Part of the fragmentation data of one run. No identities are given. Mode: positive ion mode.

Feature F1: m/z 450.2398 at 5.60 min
{"mz_values": [100.077, 110.070, 126.092, 128.071, 129.075, 140.109, 146.058, 156.075, 159.114, 160.076, 161.132, 164.074, 166.086, 168.103, 180.100, 207.094, 237.103, 250.111, 251.117, 255.213, 265.135, 266.143, 273.221, 294.131, 307.149, 310.133, 311.136, 324.145, 325.156, 325.222, 326.159, 327.157, 430.332, 431.337, 432.338, 450.239], "intensity_values": [2, 3, 4, 8, 2, 1, 3, 2, 2, 4, 2, 2, 2, 3, 4, 3, 2, 4, 4, 3, 4, 2, 4, 2, 2, 8, 2, 1, 100, 2, 22, 3, 37, 13, 4, 9]}

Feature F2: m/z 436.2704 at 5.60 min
{"mz_values": [124.039, 125.043, 125.094, 126.091, 127.048, 167.075, 168.080, 168.099, 171.069, 171.104, 178.066, 179.143, 180.102, 181.106, 183.067, 190.064, 192.082, 194.072, 195.091, 196.077, 205.078, 206.081, 207.091, 208.074, 221.071, 222.080, 223.087, 224.092, 235.097, 251.093, 274.100, 357.171, 378.139, 393.149, 421.151, 436.268], "intensity_values": [27, 4, 3, 2, 2, 2, 3, 2, 11, 3, 2, 2, 23, 4, 1, 2, 2, 3, 2, 12, 5, 2, 12, 8, 3, 8, 100, 7, 2, 9, 4, 2, 2, 7, 2, 3]}

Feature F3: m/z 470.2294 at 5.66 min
{"mz_values": [109.101, 126.094, 137.058, 161.132, 162.091, 164.073, 166.053, 168.102, 171.116, 180.102, 182.118, 184.093, 196.076, 207.098, 215.109, 226.110, 229.155, 250.095, 252.109, 259.139, 261.165, 285.129, 287.144, 299.086, 302.143, 309.119, 317.150, 327.134, 329.150, 344.190, 345.146, 346.147, 347.153, 425.194, 454.311, 470.236], "intensity_values": [2, 3, 2, 2, 3, 2, 3, 7, 2, 16, 2, 2, 2, 3, 2, 2, 2, 2, 2, 3, 3, 3, 3, 2, 2, 3, 4, 5, 3, 2, 100, 19, 7, 2, 2, 2]}

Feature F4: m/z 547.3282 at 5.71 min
{"mz_values": [120.081, 126.090, 134.097, 160.073, 166.084, 171.115, 179.084, 180.103, 213.140, 225.138, 226.142, 239.155, 243.145, 253.137, 255.149, 257.126, 271.145, 272.152, 273.155, 283.146, 284.146, 285.160, 297.161, 298.168, 299.172, 300.175, 303.170, 406.213, 420.229, 421.233, 422.244, 423.248, 424.255, 530.320, 545.313, 547.327], "intensity_values": [1, 5, 1, 1, 1, 1, 1, 5, 2, 5, 1, 3, 1, 1, 3, 1, 9, 31, 5, 3, 1, 2, 36, 100, 23, 3, 2, 2, 5, 3, 59, 20, 6, 1, 5, 43]}

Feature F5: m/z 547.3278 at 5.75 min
{"mz_values": [108.078, 141.052, 159.120, 166.082, 168.103, 180.102, 185.106, 187.110, 197.070, 207.103, 217.113, 229.157, 236.149, 256.113, 256.148, 271.146, 272.153, 273.151, 283.143, 294.184, 297.160, 298.168, 299.174, 303.166, 329.185, 405.216, 406.236, 419.229, 422.243, 423.249, 459.143, 474.210, 483.174, 503.264, 545.316, 547.325], "intensity_values": [11, 13, 13, 17, 12, 61, 13, 10, 14, 11, 14, 12, 25, 11, 10, 26, 31, 21, 13, 12, 40, 100, 25, 15, 20, 11, 10, 11, 51, 32, 10, 12, 11, 12, 12, 70]}

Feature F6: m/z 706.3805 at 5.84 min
{"mz_values": [126.092, 130.086, 134.068, 137.060, 148.074, 155.069, 166.086, 168.100, 180.101, 213.099, 217.153, 240.121, 257.130, 269.137, 276.132, 285.115, 289.123, 293.187, 301.140, 303.175, 305.190, 329.147, 343.160, 344.165, 365.204, 379.164, 432.220, 439.186, 450.225, 456.210, 457.253, 470.261, 581.300, 582.302, 688.248, 706.380], "intensity_values": [5, 5, 5, 5, 6, 5, 6, 7, 26, 6, 5, 6, 5, 7, 5, 5, 7, 5, 6, 5, 5, 7, 5, 6, 6, 5, 5, 6, 6, 6, 5, 7, 24, 6, 5, 100]}

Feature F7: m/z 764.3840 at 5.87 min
{"mz_values": [108.079, 120.084, 126.090, 141.053, 155.071, 168.106, 173.080, 180.103, 181.107, 191.087, 229.153, 277.120, 282.108, 293.183, 303.137, 343.166, 345.181, 347.125, 354.256, 357.176, 379.165, 415.194, 426.253, 439.177, 469.227, 470.262, 514.226, 593.321, 595.347, 620.181, 621.376, 639.308, 762.313, 762.390, 762.457, 764.380], "intensity_values": [11, 14, 12, 11, 35, 15, 22, 37, 11, 12, 20, 13, 13, 11, 11, 12, 11, 14, 12, 13, 11, 11, 11, 13, 16, 14, 15, 12, 16, 13, 11, 18, 13, 13, 11, 100]}

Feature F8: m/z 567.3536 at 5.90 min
{"mz_values": [149.098, 150.090, 166.089, 168.103, 173.081, 173.134, 177.062, 180.101, 185.132, 199.098, 205.049, 206.113, 207.091, 245.167, 273.083, 273.121, 285.159, 299.173, 300.185, 300.228, 301.150, 301.189, 315.174, 345.176, 407.120, 410.164, 422.244, 424.260, 425.262, 426.267, 470.260, 549.341, 550.344, 565.321, 565.367, 567.356], "intensity_values": [21, 22, 21, 32, 18, 17, 18, 100, 18, 17, 20, 33, 23, 21, 20, 18, 25, 34, 68, 20, 20, 19, 30, 20, 19, 17, 27, 93, 73, 27, 30, 94, 56, 20, 32, 34]}

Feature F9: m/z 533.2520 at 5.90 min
{"mz_values": [108.086, 110.073, 119.089, 125.064, 126.091, 137.059, 139.035, 152.117, 162.056, 166.087, 168.104, 180.102, 181.106, 185.101, 194.116, 241.078, 263.120, 286.131, 290.139, 291.169, 292.105, 293.186, 309.167, 345.184, 348.149, 349.154, 351.176, 361.100, 408.163, 409.169, 417.214, 470.271, 514.314, 531.308, 531.345, 533.260], "intensity_values": [15, 17, 13, 14, 29, 14, 15, 13, 15, 23, 13, 100, 16, 13, 14, 23, 13, 18, 13, 13, 13, 19, 14, 18, 29, 13, 13, 12, 14, 15, 12, 13, 19, 16, 14, 12]}

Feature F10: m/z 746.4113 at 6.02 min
{"mz_values": [126.091, 155.070, 159.115, 166.086, 168.102, 173.081, 180.101, 181.112, 185.081, 197.106, 207.113, 208.094, 285.160, 291.172, 293.192, 295.141, 301.150, 303.170, 305.187, 317.147, 321.124, 329.149, 330.151, 331.162, 442.233, 448.223, 449.362, 454.233, 455.242, 462.196, 595.346, 621.324, 622.333, 623.331, 743.411, 746.410], "intensity_values": [4, 6, 4, 7, 7, 6, 24, 4, 4, 4, 4, 4, 6, 4, 5, 4, 4, 5, 4, 12, 4, 80, 17, 9, 7, 4, 4, 13, 7, 4, 8, 70, 24, 6, 4, 100]}

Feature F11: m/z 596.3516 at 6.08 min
{"mz_values": [126.091, 134.096, 136.075, 166.085, 167.088, 180.103, 181.108, 207.096, 274.131, 293.186, 299.139, 300.143, 301.145, 301.189, 302.148, 303.165, 304.171, 343.163, 344.171, 345.181, 346.182, 407.216, 408.218, 424.249, 426.275, 466.233, 467.236, 468.240, 469.243, 470.263, 471.268, 472.272, 592.318, 593.321, 594.330, 596.351], "intensity_values": [4, 4, 3, 5, 3, 10, 3, 4, 6, 2, 28, 37, 25, 5, 5, 3, 3, 4, 5, 46, 11, 4, 4, 2, 3, 14, 57, 100, 33, 72, 23, 4, 2, 30, 17, 21]}

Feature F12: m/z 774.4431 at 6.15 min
{"mz_values": [126.092, 155.070, 180.102, 181.104, 197.109, 286.145, 296.128, 303.169, 304.176, 305.184, 345.181, 346.184, 357.182, 358.185, 359.187, 411.228, 470.265, 471.269, 482.265, 483.268, 484.278, 595.346, 596.351, 649.359, 650.363, 650.446, 651.365, 652.369, 774.444], "intensity_values": [1, 1, 12, 1, 1, 2, 2, 2, 1, 1, 10, 2, 79, 16, 3, 2, 8, 3, 19, 8, 3, 2, 1, 62, 25, 1, 7, 1, 100]}

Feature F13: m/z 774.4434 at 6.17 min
{"mz_values": [126.092, 155.073, 168.099, 180.101, 181.107, 197.109, 207.092, 257.128, 268.131, 286.144, 296.129, 297.133, 303.171, 304.171, 344.169, 345.181, 346.186, 357.182, 358.184, 359.187, 411.227, 412.226, 470.263, 471.270, 481.201, 482.264, 483.268, 484.265, 595.346, 596.342, 648.347, 649.359, 650.362, 651.367, 652.372, 774.443], "intensity_values": [4, 4, 2, 20, 4, 3, 2, 2, 2, 4, 8, 2, 9, 3, 1, 12, 2, 86, 24, 3, 7, 1, 13, 5, 2, 24, 9, 3, 3, 2, 2, 66, 28, 6, 2, 100]}

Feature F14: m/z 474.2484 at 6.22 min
{"mz_values": [109.103, 121.099, 126.089, 133.064, 133.102, 135.082, 136.108, 145.103, 147.120, 149.135, 154.084, 159.115, 161.136, 165.088, 168.101, 171.115, 173.130, 175.148, 180.102, 187.148, 189.164, 190.168, 192.184, 193.085, 194.090, 203.181, 216.080, 231.177, 273.141, 317.206, 337.159, 346.183, 349.205, 358.135, 472.342, 474.246], "intensity_values": [11, 15, 17, 22, 12, 20, 12, 15, 24, 14, 10, 14, 14, 18, 32, 12, 10, 21, 42, 15, 25, 13, 10, 100, 17, 18, 15, 11, 11, 10, 10, 12, 10, 10, 12, 11]}

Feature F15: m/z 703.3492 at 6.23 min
{"mz_values": [110.072, 155.071, 168.103, 178.081, 180.101, 181.109, 182.029, 185.060, 199.054, 200.039, 201.052, 207.082, 211.050, 267.117, 268.121, 282.109, 287.106, 287.141, 295.113, 296.115, 304.121, 309.124, 312.171, 315.163, 335.192, 341.177, 343.162, 375.216, 424.156, 470.256, 470.302, 485.298, 505.233, 596.342, 628.278, 703.352], "intensity_values": [10, 19, 10, 8, 35, 8, 9, 8, 12, 10, 8, 8, 12, 100, 15, 10, 24, 9, 36, 11, 9, 10, 8, 9, 9, 22, 9, 8, 17, 12, 8, 9, 8, 8, 8, 11]}

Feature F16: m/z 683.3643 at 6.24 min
{"mz_values": [126.090, 159.093, 166.089, 168.103, 176.108, 178.084, 180.102, 181.105, 194.118, 195.121, 204.103, 220.098, 226.104, 232.098, 250.110, 266.102, 267.106, 268.111, 293.185, 301.153, 303.169, 304.174, 315.167, 319.199, 320.204, 329.188, 333.183, 345.180, 391.184, 392.200, 393.195, 470.258, 595.344, 596.353, 649.322, 681.330], "intensity_values": [10, 6, 5, 14, 12, 5, 16, 5, 50, 8, 28, 8, 5, 7, 10, 100, 18, 6, 15, 6, 43, 8, 6, 21, 6, 7, 5, 8, 13, 7, 5, 6, 5, 7, 6, 6]}

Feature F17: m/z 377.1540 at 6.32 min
{"mz_values": [108.082, 119.089, 127.980, 129.070, 131.089, 135.083, 142.028, 165.066, 171.067, 173.067, 179.086, 180.101, 187.146, 191.077, 191.109, 192.081, 193.085, 193.117, 194.084, 202.081, 206.084, 207.092, 208.094, 217.083, 231.098, 237.125, 241.070, 258.102, 259.114, 260.062, 269.111, 281.102, 298.118, 314.171, 324.156, 377.154], "intensity_values": [8, 8, 8, 7, 9, 8, 10, 11, 11, 7, 13, 16, 11, 10, 9, 100, 17, 9, 10, 7, 7, 82, 13, 8, 8, 9, 8, 16, 9, 7, 8, 7, 12, 14, 9, 23]}

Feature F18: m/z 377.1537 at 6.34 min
{"mz_values": [105.055, 115.005, 125.022, 133.105, 137.060, 147.119, 155.091, 157.097, 159.095, 163.051, 163.150, 167.086, 168.100, 171.068, 180.105, 188.069, 189.130, 192.080, 193.073, 194.136, 206.084, 207.092, 208.099, 210.185, 214.059, 219.084, 239.064, 259.142, 260.129, 273.127, 294.074, 323.116, 327.216, 345.184, 359.272, 377.152], "intensity_values": [8, 11, 9, 8, 8, 8, 10, 8, 12, 8, 9, 8, 13, 14, 9, 8, 8, 100, 8, 9, 11, 34, 18, 10, 8, 8, 11, 12, 8, 10, 9, 10, 8, 9, 10, 21]}

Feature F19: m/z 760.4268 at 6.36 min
{"mz_values": [155.070, 180.101, 223.085, 251.092, 303.172, 331.162, 343.166, 344.169, 345.170, 455.162, 456.248, 457.254, 466.238, 468.249, 469.252, 470.258, 472.256, 635.340, 758.414, 760.428], "intensity_values": [2, 11, 2, 1, 1, 1, 100, 23, 3, 1, 4, 1, 1, 28, 10, 2, 2, 2, 1, 29]}

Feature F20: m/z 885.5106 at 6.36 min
{"mz_values": [141.056, 155.072, 168.102, 180.103, 181.104, 207.092, 208.098, 215.148, 293.183, 305.186, 331.154, 343.165, 343.224, 344.166, 405.160, 423.170, 430.270, 456.250, 457.253, 466.230, 468.249, 469.250, 579.315, 581.334, 582.342, 591.323, 592.306, 593.331, 594.333, 595.347, 759.431, 760.427, 761.426, 762.432, 883.501, 885.512], "intensity_values": [3, 5, 4, 26, 3, 5, 3, 4, 4, 6, 5, 20, 3, 9, 4, 8, 4, 11, 5, 4, 58, 11, 3, 8, 5, 7, 4, 62, 19, 10, 4, 30, 12, 4, 10, 100]}

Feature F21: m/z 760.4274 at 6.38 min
{"mz_values": [116.072, 155.070, 166.083, 168.076, 180.102, 181.106, 223.087, 251.096, 303.174, 305.187, 325.206, 331.168, 333.166, 342.093, 343.166, 344.168, 345.174, 347.176, 391.123, 437.147, 439.145, 440.160, 456.243, 457.252, 460.259, 468.248, 469.251, 470.257, 472.256, 585.198, 595.336, 635.314, 635.355, 636.351, 758.409, 760.425], "intensity_values": [1, 2, 1, 1, 13, 2, 2, 2, 3, 3, 2, 2, 1, 1, 100, 24, 5, 1, 1, 2, 1, 1, 4, 1, 3, 33, 10, 3, 7, 1, 1, 1, 2, 1, 2, 19]}

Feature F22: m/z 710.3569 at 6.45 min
{"mz_values": [102.054, 110.071, 111.074, 115.087, 180.101, 196.043, 198.125, 213.069, 214.053, 215.136, 225.069, 253.094, 281.132, 282.135, 283.131, 285.136, 309.127, 310.131, 367.134, 400.165, 401.165, 415.231, 418.145, 420.164, 438.169, 439.173, 440.170, 450.210, 513.243, 595.351, 596.350, 609.309, 627.306, 659.331, 701.845, 710.356], "intensity_values": [2, 7, 2, 3, 4, 6, 2, 6, 7, 2, 7, 5, 100, 16, 5, 4, 33, 6, 3, 3, 2, 2, 3, 2, 12, 4, 2, 2, 3, 3, 2, 2, 3, 2, 2, 13]}

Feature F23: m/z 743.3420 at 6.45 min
{"mz_values": [126.091, 138.088, 180.102, 181.104, 187.063, 192.080, 193.081, 207.092, 208.095, 223.088, 235.098, 291.173, 305.185, 324.116, 357.175, 361.286, 375.140, 376.142, 377.128, 378.129, 379.124, 385.177, 386.177, 393.150, 394.157, 395.144, 403.153, 421.154, 422.155, 423.151, 439.163, 440.166, 441.161, 442.168, 595.345, 596.359], "intensity_values": [3, 4, 100, 15, 4, 18, 6, 95, 12, 3, 13, 3, 7, 3, 3, 3, 8, 3, 10, 5, 8, 21, 6, 16, 5, 8, 3, 22, 6, 9, 50, 18, 9, 3, 4, 3]}

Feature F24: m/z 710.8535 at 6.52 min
{"mz_values": [115.087, 116.072, 155.077, 168.102, 180.100, 213.070, 214.055, 225.068, 233.160, 239.086, 257.140, 275.178, 276.124, 281.130, 282.135, 283.137, 284.136, 292.112, 294.136, 309.126, 310.126, 344.173, 368.117, 369.140, 398.219, 400.165, 416.189, 417.256, 438.171, 439.179, 470.264, 513.245, 628.288, 702.348, 708.372, 710.855], "intensity_values": [7, 4, 4, 6, 18, 7, 10, 8, 4, 4, 4, 4, 4, 100, 23, 5, 4, 4, 4, 28, 5, 4, 4, 5, 6, 5, 6, 4, 13, 5, 5, 4, 4, 4, 6, 13]}

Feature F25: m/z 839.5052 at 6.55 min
{"mz_values": [136.110, 155.071, 168.101, 180.102, 181.104, 194.119, 249.135, 272.149, 293.184, 298.169, 299.134, 300.174, 305.186, 339.144, 396.230, 397.230, 420.230, 422.243, 423.246, 424.257, 464.253, 521.310, 534.282, 545.311, 547.329, 548.269, 548.330, 549.342, 589.331, 590.347, 591.344, 595.345, 714.415, 715.425, 837.499, 839.503], "intensity_values": [6, 21, 9, 39, 8, 17, 8, 7, 15, 20, 7, 7, 10, 6, 9, 6, 9, 41, 18, 11, 7, 11, 12, 18, 96, 8, 43, 10, 11, 15, 10, 9, 14, 18, 13, 100]}

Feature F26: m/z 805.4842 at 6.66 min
{"mz_values": [125.058, 150.089, 153.061, 155.070, 162.089, 167.067, 168.099, 173.081, 180.102, 181.105, 192.102, 207.089, 210.110, 225.133, 243.139, 287.093, 295.197, 305.186, 335.192, 346.124, 353.097, 367.203, 387.191, 388.218, 390.170, 398.114, 471.263, 482.262, 513.304, 514.304, 573.350, 595.349, 617.337, 672.261, 802.458, 803.456], "intensity_values": [10, 11, 11, 30, 8, 8, 11, 15, 100, 16, 9, 14, 16, 8, 10, 9, 8, 20, 9, 8, 9, 9, 9, 10, 8, 9, 9, 8, 44, 17, 13, 10, 18, 10, 8, 10]}

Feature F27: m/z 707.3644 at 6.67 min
{"mz_values": [150.091, 168.100, 180.101, 208.096, 220.127, 239.135, 275.180, 281.134, 290.099, 292.115, 293.186, 325.191, 365.176, 379.162, 397.177, 417.191, 421.178, 439.185, 455.180, 457.200, 470.268, 471.270, 504.241, 504.278, 522.259, 546.259, 564.268, 565.272, 566.268, 580.266, 582.281, 583.281, 595.353, 596.345, 705.366, 707.364], "intensity_values": [6, 10, 15, 5, 5, 6, 8, 8, 18, 8, 5, 7, 6, 6, 10, 7, 9, 17, 6, 15, 11, 8, 6, 5, 8, 8, 18, 8, 9, 6, 26, 11, 20, 6, 10, 100]}

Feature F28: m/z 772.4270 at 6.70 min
{"mz_values": [155.070, 168.103, 180.103, 181.049, 181.107, 207.096, 210.111, 271.176, 293.183, 299.139, 303.169, 322.178, 335.197, 343.163, 345.138, 345.177, 357.180, 358.184, 368.187, 369.189, 450.201, 470.260, 477.176, 478.225, 480.252, 481.257, 482.269, 483.274, 549.335, 590.314, 647.343, 648.349, 649.350, 757.420, 770.297, 772.427], "intensity_values": [7, 6, 13, 4, 6, 4, 4, 3, 6, 4, 5, 4, 4, 5, 4, 6, 29, 6, 6, 6, 3, 4, 5, 7, 4, 6, 9, 7, 4, 3, 40, 21, 8, 4, 4, 100]}

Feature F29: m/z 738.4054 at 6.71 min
{"mz_values": [126.088, 127.093, 138.088, 166.085, 168.103, 177.057, 180.102, 181.103, 182.110, 207.093, 213.109, 286.092, 288.129, 291.128, 293.189, 302.143, 303.174, 305.187, 306.185, 309.147, 310.143, 319.133, 345.184, 368.191, 396.169, 405.219, 419.133, 434.229, 434.328, 435.232, 436.231, 437.146, 595.354, 613.319, 735.388, 738.409], "intensity_values": [3, 2, 3, 2, 2, 2, 100, 12, 2, 2, 2, 2, 2, 2, 2, 2, 2, 12, 3, 10, 2, 2, 2, 5, 1, 2, 2, 27, 2, 12, 2, 2, 2, 2, 2, 2]}

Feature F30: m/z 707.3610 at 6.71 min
{"mz_values": [113.057, 116.069, 126.092, 167.068, 180.102, 181.112, 188.153, 197.125, 234.120, 248.095, 269.132, 281.132, 283.168, 290.102, 292.120, 303.167, 315.158, 343.159, 345.181, 414.168, 417.201, 420.161, 439.184, 457.199, 459.218, 470.263, 546.266, 564.273, 580.256, 582.277, 584.310, 589.296, 593.341, 595.349, 596.353, 707.362], "intensity_values": [16, 21, 16, 25, 37, 25, 19, 16, 16, 16, 16, 32, 15, 15, 22, 17, 18, 15, 21, 19, 27, 18, 15, 19, 17, 56, 20, 30, 26, 44, 20, 15, 21, 100, 41, 92]}

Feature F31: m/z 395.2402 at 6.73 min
{"mz_values": [92.056, 108.083, 122.070, 125.071, 147.115, 149.992, 150.090, 155.073, 157.100, 159.116, 163.094, 175.109, 175.148, 180.102, 187.111, 196.119, 199.111, 209.146, 213.129, 229.924, 240.094, 243.142, 252.126, 273.330, 289.155, 326.172, 332.247, 335.255, 353.190, 376.263, 377.236, 378.229, 379.292, 393.221, 393.272, 395.241], "intensity_values": [5, 7, 6, 5, 7, 5, 8, 13, 5, 7, 6, 8, 4, 6, 5, 5, 7, 5, 6, 5, 5, 5, 5, 5, 5, 5, 8, 8, 5, 6, 5, 7, 5, 7, 5, 100]}

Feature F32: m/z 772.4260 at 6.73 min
{"mz_values": [126.090, 155.068, 166.088, 168.104, 173.077, 180.102, 191.076, 210.111, 235.100, 301.157, 303.170, 304.166, 346.192, 355.151, 357.179, 357.247, 358.179, 386.246, 396.252, 462.722, 468.248, 470.265, 478.232, 479.232, 480.231, 481.242, 482.266, 483.274, 484.284, 522.263, 595.336, 647.346, 648.348, 649.361, 710.384, 772.425], "intensity_values": [5, 9, 5, 7, 5, 32, 4, 6, 4, 6, 8, 4, 5, 7, 22, 5, 12, 4, 5, 5, 5, 10, 15, 10, 8, 4, 8, 7, 5, 6, 4, 42, 12, 7, 5, 100]}

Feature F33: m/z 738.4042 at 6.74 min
{"mz_values": [97.026, 126.089, 137.059, 163.093, 168.105, 180.102, 181.050, 181.105, 189.122, 192.101, 207.093, 211.077, 216.111, 259.100, 299.158, 300.177, 302.138, 303.160, 305.186, 306.186, 309.140, 310.151, 321.143, 323.121, 337.684, 368.195, 377.149, 391.147, 419.134, 434.227, 435.233, 436.239, 445.162, 595.366, 615.290, 735.340], "intensity_values": [3, 3, 3, 4, 4, 100, 3, 11, 3, 3, 8, 3, 3, 3, 2, 4, 3, 4, 8, 3, 3, 4, 4, 3, 3, 3, 3, 3, 6, 23, 8, 3, 3, 4, 3, 3]}

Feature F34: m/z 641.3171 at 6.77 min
{"mz_values": [123.091, 166.085, 168.105, 180.102, 181.104, 193.123, 204.103, 206.084, 223.108, 224.111, 281.133, 285.124, 294.186, 295.138, 301.153, 302.157, 303.165, 305.178, 306.192, 309.123, 313.155, 350.209, 401.171, 402.178, 428.683, 429.163, 431.182, 432.201, 470.259, 516.231, 517.234, 518.233, 550.293, 623.296, 624.312, 638.364], "intensity_values": [22, 16, 26, 75, 68, 17, 38, 26, 71, 34, 54, 20, 16, 18, 94, 33, 20, 28, 17, 20, 19, 23, 20, 19, 18, 65, 26, 25, 16, 100, 51, 28, 16, 17, 17, 20]}

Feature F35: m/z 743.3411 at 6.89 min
{"mz_values": [126.091, 162.091, 168.099, 169.054, 178.076, 180.102, 181.105, 187.065, 192.082, 207.092, 208.094, 223.088, 235.097, 236.099, 305.183, 306.190, 339.160, 340.163, 375.137, 375.213, 376.142, 377.135, 378.136, 393.149, 395.140, 403.141, 404.144, 405.141, 406.141, 421.153, 422.155, 423.151, 439.163, 440.166, 441.159, 617.330], "intensity_values": [3, 2, 2, 3, 3, 100, 12, 5, 6, 36, 6, 3, 18, 3, 7, 2, 4, 2, 14, 2, 5, 3, 3, 5, 3, 17, 9, 8, 3, 20, 4, 6, 11, 2, 3, 2]}

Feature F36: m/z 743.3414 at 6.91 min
{"mz_values": [169.053, 180.102, 181.106, 192.081, 205.097, 206.082, 207.092, 208.094, 235.097, 236.102, 303.171, 305.186, 306.192, 323.160, 332.200, 339.157, 340.161, 360.129, 361.102, 363.140, 375.138, 376.143, 377.135, 393.152, 394.151, 395.144, 403.142, 404.146, 405.141, 421.156, 422.159, 423.154, 439.164, 440.163, 441.164, 741.403], "intensity_values": [3, 100, 12, 6, 2, 3, 36, 6, 15, 3, 3, 5, 4, 3, 2, 3, 2, 3, 2, 2, 9, 4, 4, 4, 4, 3, 15, 3, 7, 12, 3, 6, 9, 5, 3, 2]}

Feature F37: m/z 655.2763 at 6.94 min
{"mz_values": [74.874, 145.103, 155.070, 165.100, 180.102, 181.106, 211.135, 231.083, 237.131, 273.160, 281.127, 282.147, 293.193, 297.250, 298.197, 299.138, 305.178, 306.199, 311.128, 326.163, 331.092, 343.169, 383.269, 417.170, 447.214, 452.733, 460.199, 523.229, 529.293, 533.209, 552.236, 577.242, 596.265, 635.306, 635.384, 655.275], "intensity_values": [1, 1, 2, 1, 6, 2, 1, 2, 1, 2, 2, 1, 1, 1, 2, 1, 1, 2, 1, 2, 1, 1, 2, 1, 2, 1, 1, 1, 1, 1, 1, 1, 3, 1, 1, 100]}

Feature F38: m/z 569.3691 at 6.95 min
{"mz_values": [109.110, 126.091, 127.075, 131.070, 132.077, 135.114, 141.105, 147.117, 155.072, 159.115, 161.134, 165.097, 168.102, 180.102, 181.104, 182.108, 189.110, 207.092, 249.187, 257.160, 258.109, 285.160, 293.188, 295.145, 300.140, 302.219, 303.118, 305.188, 322.172, 345.179, 471.307, 550.406, 551.332, 555.284, 567.288, 567.337], "intensity_values": [3, 8, 5, 7, 4, 4, 3, 3, 8, 5, 4, 3, 5, 100, 17, 4, 4, 12, 3, 4, 3, 4, 6, 3, 4, 3, 5, 6, 3, 5, 3, 3, 4, 4, 4, 4]}

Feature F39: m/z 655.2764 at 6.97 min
{"mz_values": [97.048, 120.082, 121.058, 137.063, 138.065, 155.073, 166.086, 168.102, 177.008, 180.104, 216.107, 221.116, 229.094, 235.099, 252.185, 277.113, 293.187, 301.151, 306.151, 337.216, 343.118, 345.168, 347.139, 349.194, 351.094, 415.189, 421.218, 439.288, 498.255, 500.296, 510.295, 537.248, 596.256, 623.220, 653.296, 655.275], "intensity_values": [4, 4, 3, 3, 4, 3, 3, 7, 3, 17, 3, 6, 4, 4, 3, 3, 4, 5, 3, 3, 4, 5, 3, 4, 4, 3, 6, 4, 4, 3, 4, 4, 4, 3, 3, 100]}

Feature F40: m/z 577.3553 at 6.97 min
{"mz_values": [83.974, 126.094, 129.052, 155.066, 166.090, 168.095, 169.108, 180.102, 192.096, 197.096, 202.081, 207.096, 209.169, 218.079, 244.188, 267.110, 277.194, 285.073, 293.125, 300.142, 303.167, 305.145, 315.166, 317.142, 383.688, 422.246, 454.210, 464.219, 472.104, 484.671, 505.334, 506.338, 507.339, 560.267, 575.327, 577.354], "intensity_values": [3, 4, 4, 4, 4, 5, 3, 14, 4, 4, 4, 7, 3, 4, 4, 3, 3, 5, 3, 4, 6, 4, 3, 4, 3, 3, 4, 3, 3, 3, 51, 14, 7, 4, 8, 100]}

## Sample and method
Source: Homo sapiens
MS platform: maXis
Study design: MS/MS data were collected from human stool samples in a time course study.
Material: stool
Method: maXis instrument, MS/MS
Study: Human Stool Study from Human Stool
